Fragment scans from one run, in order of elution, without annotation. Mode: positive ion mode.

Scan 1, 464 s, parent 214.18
81.0701: 35,
95.0856: 14,
105.0701: 14,
119.0855: 17,
123.1167: 10,
147.1169: 33,
165.1276: 14,
182.1540: 27,
197.1539: 11,
214.1801: 100

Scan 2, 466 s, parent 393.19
227.1437: 18,
255.1375: 18,
269.1533: 18,
315.1581: 25,
333.1686: 17,
343.1552: 18,
357.1687: 19,
361.1648: 26,
375.1791: 21,
393.1884: 100

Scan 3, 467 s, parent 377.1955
81.0701: 84,
119.0855: 14,
133.1011: 17,
157.1019: 15,
175.1121: 18,
299.1638: 23,
313.1794: 16,
345.1685: 15,
359.1859: 24,
377.1946: 100

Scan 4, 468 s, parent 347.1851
157.1015: 13,
171.1165: 14,
209.1330: 16,
213.1276: 13,
255.1752: 14,
269.1534: 13,
283.1681: 16,
301.1792: 18,
329.1747: 36,
347.1843: 100

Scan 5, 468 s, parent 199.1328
93.0699: 15,
105.0699: 20,
107.0855: 97,
109.0648: 27,
121.1012: 100,
131.0855: 11,
139.1117: 10,
149.0962: 92,
167.1067: 25,
181.1223: 24

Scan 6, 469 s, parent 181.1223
79.0544: 13,
93.0699: 18,
105.0700: 23,
107.0856: 100,
121.1012: 93,
131.0855: 6,
137.0542: 3,
149.0962: 52,
181.1222: 8

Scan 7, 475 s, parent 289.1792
90.9768: 14,
95.0491: 18,
109.0649: 42,
109.1013: 18,
137.0962: 6,
151.0755: 100,
175.0760: 10,
220.9348: 6,
233.1175: 6,
289.1792: 16

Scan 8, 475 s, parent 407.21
119.0853: 11,
133.1013: 12,
145.1014: 11,
311.1271: 11,
311.1635: 19,
315.1589: 11,
329.1742: 11,
375.1829: 21,
389.1968: 11,
407.2086: 100

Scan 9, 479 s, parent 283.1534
83.0857: 18,
85.0285: 17,
107.0856: 44,
125.0961: 100,
141.0545: 24,
149.0599: 33,
181.1221: 36,
205.1224: 28,
223.1330: 73,
283.1516: 17

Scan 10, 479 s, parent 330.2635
133.1011: 20,
147.1165: 22,
157.1013: 29,
159.1170: 77,
173.1328: 60,
187.1485: 19,
199.1481: 60,
217.1590: 81,
235.1694: 100,
253.1793: 39

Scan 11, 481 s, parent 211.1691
81.0700: 21,
93.0699: 46,
95.0855: 23,
105.0699: 45,
107.0855: 100,
119.0855: 41,
133.1012: 48,
135.1168: 93,
175.1482: 75,
193.1587: 34

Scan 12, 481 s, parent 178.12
91.0543: 14,
119.0492: 44,
134.0670: 1,
178.1227: 100

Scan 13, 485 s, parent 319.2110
81.0701: 21,
97.1012: 52,
99.0805: 33,
107.0856: 31,
125.0961: 100,
135.0802: 22,
189.1124: 26,
203.1276: 97,
269.1747: 32,
301.2008: 84

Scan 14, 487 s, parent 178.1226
91.0542: 11,
119.0492: 40,
178.1227: 100

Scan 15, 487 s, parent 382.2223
125.0598: 8,
139.0755: 8,
195.1379: 10,
217.1226: 10,
273.1848: 22,
291.1949: 19,
301.1790: 27,
319.1903: 19,
347.1856: 100,
365.1964: 58

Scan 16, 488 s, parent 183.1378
81.0700: 4,
91.0543: 6,
93.0699: 100,
105.0699: 8,
107.0855: 5,
123.1168: 6,
125.0960: 76,
133.1011: 57,
151.1118: 23,
183.1379: 4

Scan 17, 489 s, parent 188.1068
118.0651: 11,
145.0886: 10,
160.1121: 100,
188.1069: 10

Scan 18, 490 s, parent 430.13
93.0103: 100,
95.0073: 50,
151.0522: 47,
153.0490: 23,
185.0131: 8,
187.0102: 20,
205.0215: 6,
209.0945: 7,
245.0518: 6,
413.1070: 9

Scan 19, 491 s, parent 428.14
93.0103: 100,
111.0440: 4,
151.0522: 48,
185.0132: 19,
203.0230: 4,
209.0944: 7,
227.0890: 7,
228.0925: 6,
243.0553: 7,
411.1106: 7

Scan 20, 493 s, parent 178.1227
91.0543: 12,
108.0807: 2,
119.0492: 44,
178.1227: 100

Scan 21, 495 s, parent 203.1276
83.0856: 100,
111.0441: 67,
111.0804: 81,
115.0753: 45,
129.0546: 25,
139.0753: 45,
143.0702: 49,
157.0860: 40,
161.0809: 33,
189.1120: 81

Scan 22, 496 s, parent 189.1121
83.0857: 100,
93.0700: 5,
111.0805: 67,
121.0647: 4,
125.0961: 4,
129.0910: 5,
139.0753: 28,
143.1067: 11,
157.0860: 27,
189.1122: 37

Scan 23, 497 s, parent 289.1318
90.9767: 100,
116.9661: 7,
205.1110: 14,
220.9348: 33,
243.0704: 5,
243.1241: 6,
261.1369: 25,
266.0867: 23,
266.1303: 5,
289.1350: 15

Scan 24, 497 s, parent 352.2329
91.0390: 17,
101.0598: 100,
145.0860: 42,
174.0913: 6,
188.1070: 9

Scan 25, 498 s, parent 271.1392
97.1012: 16,
207.0976: 4,
225.1080: 7,
230.1131: 11,
248.1236: 100

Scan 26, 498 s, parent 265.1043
145.1013: 4,
173.1326: 5,
191.1064: 3,
201.0790: 8,
205.1227: 5,
219.0905: 100,
220.1691: 5,
237.1011: 43,
242.1069: 10,
265.1043: 82

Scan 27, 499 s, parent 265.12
133.1016: 4,
145.1013: 4,
173.1324: 5,
201.0793: 9,
205.1225: 3,
215.1431: 4,
219.0906: 100,
220.1697: 4,
237.1010: 51,
242.1064: 13

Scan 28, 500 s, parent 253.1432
85.0286: 100,
125.0962: 31,
127.0391: 52,
135.0806: 56,
161.0965: 51,
167.1071: 44,
179.1066: 45,
193.1226: 36,
211.1329: 73,
253.1433: 78

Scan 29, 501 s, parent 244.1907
81.0701: 6,
83.0857: 7,
93.0700: 6,
107.0856: 5,
149.1326: 28,
159.1170: 5,
166.1592: 19,
167.1432: 13,
194.1540: 5,
212.1647: 100

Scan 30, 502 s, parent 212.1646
81.0701: 29,
83.0858: 33,
93.0700: 33,
95.0856: 21,
107.0857: 27,
135.1169: 46,
149.1327: 56,
153.1277: 48,
166.1593: 80,
212.1647: 100

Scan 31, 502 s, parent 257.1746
81.0702: 79,
85.0651: 32,
91.0545: 67,
95.0857: 88,
119.0857: 23,
140.0682: 16,
147.1171: 32,
165.1272: 22,
240.2314: 32,
257.1743: 100

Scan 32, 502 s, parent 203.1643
81.0702: 18,
83.0858: 28,
93.0701: 28,
95.0857: 23,
97.0650: 32,
107.0857: 34,
109.1014: 13,
111.0806: 16,
135.1170: 100,
153.1276: 68

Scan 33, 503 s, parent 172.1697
116.1071: 17,
130.0612: 1,
130.1592: 17,
148.9772: 1,
172.1698: 100

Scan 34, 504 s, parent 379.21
107.0857: 5,
119.0854: 10,
259.1316: 10,
269.1533: 6,
301.1783: 6,
319.1540: 5,
329.1749: 11,
361.1628: 5,
361.2021: 6,
379.2098: 100

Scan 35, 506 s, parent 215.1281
81.0701: 4,
95.0856: 15,
105.0700: 3,
123.0805: 40,
133.0648: 4,
141.0911: 8,
151.0755: 100,
155.1067: 11,
183.1017: 9

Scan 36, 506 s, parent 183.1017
81.0701: 8,
95.0856: 23,
105.0700: 10,
107.0855: 6,
109.0649: 13,
123.0805: 80,
133.0649: 9,
141.0912: 15,
151.0755: 100,
183.1017: 8

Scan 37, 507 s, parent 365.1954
107.0857: 6,
145.1018: 10,
159.1169: 10,
273.1483: 5,
287.1645: 10,
315.1586: 10,
329.1746: 5,
333.1672: 10,
347.1857: 10,
365.1939: 100

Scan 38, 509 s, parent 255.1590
95.0856: 6,
109.1013: 17,
125.0963: 5,
137.0964: 6,
139.0755: 13,
149.1326: 11,
151.1483: 10,
167.1433: 8,
195.1381: 100,
255.1589: 13

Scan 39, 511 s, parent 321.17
119.0857: 17,
133.1011: 20,
197.1325: 42,
215.1436: 39,
225.1274: 31,
243.1380: 100,
271.1332: 42,
289.1433: 31,
303.1584: 18,
321.1685: 67

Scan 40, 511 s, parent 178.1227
91.0544: 14,
119.0493: 43,
178.1228: 100

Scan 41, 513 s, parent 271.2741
183.1744: 3,
240.2324: 100,
254.2479: 14,
271.2743: 36

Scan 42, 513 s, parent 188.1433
118.0654: 1,
132.0809: 18,
144.0809: 2,
145.0887: 2,
146.0966: 19,
158.0968: 3,
159.1044: 3,
160.1124: 2,
173.1199: 2,
188.1435: 100

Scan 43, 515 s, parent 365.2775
126.0527: 41,
155.0703: 3,
187.0970: 9,
188.1002: 10,
240.2324: 28,
262.2140: 40,
307.2716: 51,
329.1751: 2,
347.1875: 4,
365.2769: 100

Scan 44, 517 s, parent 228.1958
81.0701: 25,
95.0857: 37,
119.0857: 12,
133.1014: 12,
135.1168: 7,
161.1326: 22,
179.1432: 10,
196.1697: 28,
211.1694: 15,
228.1961: 100

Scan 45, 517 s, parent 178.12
91.0543: 12,
119.0493: 43,
122.0601: 5,
178.1228: 100

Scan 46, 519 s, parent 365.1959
159.1172: 13,
161.0964: 11,
231.1382: 25,
233.1174: 12,
255.1742: 19,
283.1692: 29,
311.1635: 13,
329.1745: 32,
347.1859: 100,
365.1929: 22

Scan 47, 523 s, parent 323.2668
95.0855: 3,
231.1747: 4,
262.2141: 100,
264.2293: 3,
308.2424: 4,
323.2668: 41

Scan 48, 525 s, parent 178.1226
91.0543: 12,
119.0492: 40,
178.1227: 100

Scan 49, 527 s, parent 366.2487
87.0442: 57,
101.0598: 100,
159.1018: 44

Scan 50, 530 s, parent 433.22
95.0854: 58,
111.0441: 100,
119.0855: 39,
121.1012: 41,
135.0806: 50,
215.1278: 48,
355.1907: 42,
369.2032: 39,
401.1974: 45,
415.2108: 51

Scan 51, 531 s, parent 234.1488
130.0651: 4,
143.0856: 5,
144.0809: 5,
155.0730: 4,
170.0965: 100,
172.0757: 20,
187.0992: 27,
202.1226: 42,
234.1489: 3

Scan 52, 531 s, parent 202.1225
130.0654: 9,
130.1590: 18,
131.1625: 39,
143.0853: 8,
144.0811: 17,
155.0729: 7,
170.0965: 100,
172.0757: 61,
187.0992: 81,
202.1225: 90

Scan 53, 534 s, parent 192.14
100.0758: 6,
119.0493: 100,
128.0194: 10,
133.0648: 5,
192.1383: 96

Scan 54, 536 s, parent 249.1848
107.0856: 9,
133.1012: 15,
147.1169: 18,
161.1326: 12,
163.1482: 21,
177.1639: 11,
189.1638: 25,
203.1796: 22,
221.1903: 16,
249.1849: 100

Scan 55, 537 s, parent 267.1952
133.1013: 10,
147.1169: 11,
161.1326: 8,
163.1483: 14,
177.1639: 7,
189.1638: 17,
203.1796: 15,
213.1640: 6,
221.1903: 12,
249.1850: 100

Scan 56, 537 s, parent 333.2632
81.0701: 60,
85.1013: 18,
95.0856: 51,
109.1013: 35,
113.0961: 28,
121.1011: 26,
127.1117: 25,
133.1011: 22,
135.1170: 25,
279.2315: 100

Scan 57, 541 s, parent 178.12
91.0543: 12,
119.0492: 43,
122.0317: 2,
149.0235: 12,
150.0268: 44,
178.1227: 100

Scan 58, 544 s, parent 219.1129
157.0890: 9,
158.0966: 100,
171.1044: 4,
172.1122: 56,
173.1200: 90,
219.1138: 15

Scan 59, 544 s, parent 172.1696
85.1013: 1,
88.0758: 19,
95.0854: 1,
100.0757: 1,
102.0914: 10,
116.1071: 2,
130.0610: 1,
130.9663: 1,
148.9773: 1,
172.1696: 100

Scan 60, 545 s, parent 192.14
100.0757: 5,
119.0492: 97,
128.0193: 12,
133.0648: 8,
192.1382: 100

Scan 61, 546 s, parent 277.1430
165.0912: 26,
189.0913: 26,
203.1069: 21,
215.1072: 23,
217.1228: 20,
231.1381: 100,
235.1694: 26,
241.1227: 36,
259.1327: 74,
277.1428: 41

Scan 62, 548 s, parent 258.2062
81.0701: 10,
83.0857: 8,
95.0856: 9,
107.0855: 8,
121.1012: 7,
163.1482: 23,
173.1326: 9,
180.1747: 25,
181.1587: 10,
226.1803: 100

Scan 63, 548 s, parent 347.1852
157.1013: 12,
159.1173: 14,
171.1174: 19,
183.1170: 14,
255.1741: 28,
257.1906: 11,
283.1684: 20,
301.1800: 27,
329.1744: 15,
347.1844: 100

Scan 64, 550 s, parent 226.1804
81.0702: 20,
83.0858: 20,
95.0857: 19,
97.1014: 13,
107.0857: 16,
121.1014: 14,
163.1484: 31,
180.1749: 67,
181.1588: 11,
226.1805: 100

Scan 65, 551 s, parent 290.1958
109.1014: 7,
111.0442: 20,
153.1276: 16,
163.1120: 29,
173.0963: 6,
181.1225: 38,
191.1068: 49,
209.1175: 25,
227.1282: 100,
241.1437: 45

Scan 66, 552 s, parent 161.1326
91.0544: 29,
105.0701: 26,
119.0857: 38,
133.1013: 28,
161.1328: 100

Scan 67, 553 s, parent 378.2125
111.0442: 24,
115.0754: 7,
129.0547: 4,
143.0704: 10,
201.1122: 100

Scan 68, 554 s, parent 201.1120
83.0494: 20,
95.0855: 4,
97.0649: 11,
111.0442: 100,
115.0755: 41,
129.0547: 29,
141.0906: 4,
143.0704: 17,
161.0812: 7,
201.1121: 40

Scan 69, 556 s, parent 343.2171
158.0967: 4,
287.1539: 3,
313.1696: 100,
327.1856: 37,
328.1934: 28,
343.2174: 98

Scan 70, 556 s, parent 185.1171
79.0545: 22,
81.0701: 15,
83.0494: 4,
83.0857: 41,
93.0700: 10,
97.1013: 100,
107.0856: 34,
111.0805: 4,
125.0962: 51,
135.0805: 9

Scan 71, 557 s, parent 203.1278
79.0545: 8,
83.0857: 21,
93.0700: 7,
97.1013: 80,
107.0856: 29,
125.0962: 100,
135.0805: 21,
153.0911: 15,
157.1225: 7,
203.1278: 29

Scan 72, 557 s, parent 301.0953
84.9599: 15,
113.0598: 100,
229.0750: 3,
240.2326: 11,
243.0910: 5,
301.0954: 37

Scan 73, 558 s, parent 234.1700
83.0856: 6,
97.1013: 24,
107.0855: 12,
125.0963: 47,
135.0805: 14,
153.0913: 12,
157.1228: 8,
185.1170: 7,
203.1279: 100,
217.1434: 6

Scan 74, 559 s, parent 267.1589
81.0702: 35,
109.0649: 41,
137.0598: 53,
147.1169: 99,
161.1328: 55,
171.1170: 41,
175.1119: 61,
189.1276: 100,
217.1228: 70,
249.1486: 43

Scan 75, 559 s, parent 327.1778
98.9842: 100,
174.9922: 18,
251.0003: 3,
327.1781: 57

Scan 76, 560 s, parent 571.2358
195.0616: 10,
209.0780: 9,
213.0725: 10,
281.0986: 13,
295.1144: 18,
299.1101: 15,
381.1525: 15,
385.1450: 8,
467.1863: 9,
571.2328: 100

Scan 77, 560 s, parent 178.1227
91.0543: 12,
119.0493: 40,
150.0269: 3,
178.1228: 100

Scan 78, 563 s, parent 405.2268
107.0857: 11,
253.1588: 6,
281.1535: 13,
295.1691: 14,
323.1636: 7,
345.2055: 24,
355.1916: 12,
373.2011: 7,
387.2190: 7,
405.2271: 100

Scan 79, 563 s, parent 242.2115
81.0701: 15,
83.0858: 9,
93.0700: 9,
95.0857: 23,
109.1013: 15,
133.1013: 8,
175.1483: 12,
210.1854: 27,
225.1852: 10,
242.2116: 100

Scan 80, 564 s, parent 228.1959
81.0701: 41,
83.0857: 39,
95.0856: 100,
97.1012: 29,
109.1012: 68,
119.0856: 19,
133.1012: 25,
175.1482: 83,
193.1587: 36,
228.1959: 16

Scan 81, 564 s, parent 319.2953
95.0857: 4,
109.1012: 3,
113.0598: 22,
114.0632: 14,
175.1482: 4,
210.1855: 16,
242.2117: 100,
255.2433: 8

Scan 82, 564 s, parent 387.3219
115.0867: 100,
116.0709: 9,
141.0660: 3,
333.2898: 3,
351.3006: 10,
369.3114: 13,
387.3210: 7

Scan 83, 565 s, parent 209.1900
83.0857: 13,
85.1013: 11,
95.0856: 26,
107.0856: 13,
109.1013: 14,
121.1013: 10,
125.0962: 34,
135.1169: 26,
153.1275: 56,
209.1902: 100

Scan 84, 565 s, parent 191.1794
83.0858: 15,
93.0701: 9,
95.0858: 4,
107.0857: 22,
109.1015: 5,
119.0856: 9,
121.1013: 27,
135.1169: 100,
149.1328: 10,
191.1796: 35

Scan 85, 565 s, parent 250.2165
107.0860: 13,
121.1013: 7,
135.1169: 39,
138.0914: 18,
149.1327: 7,
152.1438: 13,
191.1797: 27,
208.2063: 100,
209.1904: 23,
250.2163: 37

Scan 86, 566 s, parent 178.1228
91.0543: 13,
119.0493: 43,
150.0269: 2,
178.1227: 100

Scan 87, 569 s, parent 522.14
93.0104: 100,
95.0074: 34,
151.0527: 11,
185.0134: 21,
187.0104: 17,
243.0558: 4,
245.0516: 7,
447.3502: 6

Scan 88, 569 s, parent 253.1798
95.0493: 13,
95.0859: 4,
113.0598: 6,
179.1069: 10,
197.1174: 100,
235.1691: 4,
253.1802: 43

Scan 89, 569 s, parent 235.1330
119.0856: 4,
147.1171: 4,
151.0757: 7,
161.0600: 12,
175.0757: 5,
175.1120: 11,
179.0705: 63,
189.1274: 6,
217.1226: 14,
235.1331: 100

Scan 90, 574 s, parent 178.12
91.0543: 14,
119.0493: 44,
150.0268: 2,
163.0453: 3,
178.1227: 100

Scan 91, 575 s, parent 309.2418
81.0701: 21,
93.0700: 18,
95.0493: 12,
95.0856: 16,
99.0806: 24,
107.0855: 12,
121.1012: 13,
151.1119: 19,
277.2160: 100,
309.2418: 48

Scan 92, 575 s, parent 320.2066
83.0858: 35,
111.0442: 100,
111.0805: 35,
115.0755: 77,
129.0547: 28,
143.0704: 94,
143.1069: 67,
161.0811: 79,
288.1953: 15,
289.1644: 17

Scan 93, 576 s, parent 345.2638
81.0701: 28,
85.1014: 36,
95.0856: 35,
113.0962: 50,
121.1013: 47,
139.1119: 48,
217.1437: 25,
277.2161: 100,
295.2265: 52,
309.2420: 45

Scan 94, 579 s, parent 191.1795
83.0858: 14,
91.0544: 12,
93.0700: 19,
105.0701: 10,
107.0857: 47,
119.0857: 28,
121.1013: 32,
135.1170: 100,
149.1328: 13,
191.1796: 19

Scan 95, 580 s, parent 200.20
83.0857: 4,
84.0891: 4,
111.1170: 52,
112.1203: 100,
114.0914: 3,
200.2010: 64

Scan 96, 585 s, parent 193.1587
93.0701: 69,
95.0858: 18,
105.0698: 21,
107.0856: 57,
119.0858: 37,
120.0529: 21,
133.1014: 38,
135.1169: 100,
175.1484: 30,
193.1588: 24

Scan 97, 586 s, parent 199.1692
81.0701: 10,
83.0858: 18,
93.0700: 7,
95.0857: 6,
97.1014: 9,
107.0856: 11,
111.1170: 100,
121.1010: 8,
158.1544: 11,
163.1486: 12

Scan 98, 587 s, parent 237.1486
81.0701: 28,
95.0856: 25,
107.0860: 21,
109.1012: 21,
119.0856: 20,
121.1015: 27,
127.0755: 24,
145.1013: 20,
159.1176: 20,
163.1120: 100

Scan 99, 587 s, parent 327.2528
81.0702: 26,
95.0856: 22,
99.0804: 28,
109.1013: 19,
121.1013: 17,
135.1171: 17,
141.1273: 41,
169.1224: 20,
277.2159: 67,
295.2262: 100

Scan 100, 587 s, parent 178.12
91.0544: 13,
119.0493: 43,
150.0273: 2,
178.1228: 100

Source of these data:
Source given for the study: environmental samples
Instrument: Q Exactive
Preparation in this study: Seawater dissolved organic matter extracted by solid phase extraction on PPL cartridges; analysed by LC-MS/MS on a Q Exactive.
Study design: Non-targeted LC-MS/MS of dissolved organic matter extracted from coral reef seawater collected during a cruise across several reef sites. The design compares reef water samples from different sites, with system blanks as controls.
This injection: material: coral reef seawater dissolved organic matter; extract: PPL solid phase extraction; setting: coral reef
Dataset: Coral Reef DOM - HRAMP
Tags: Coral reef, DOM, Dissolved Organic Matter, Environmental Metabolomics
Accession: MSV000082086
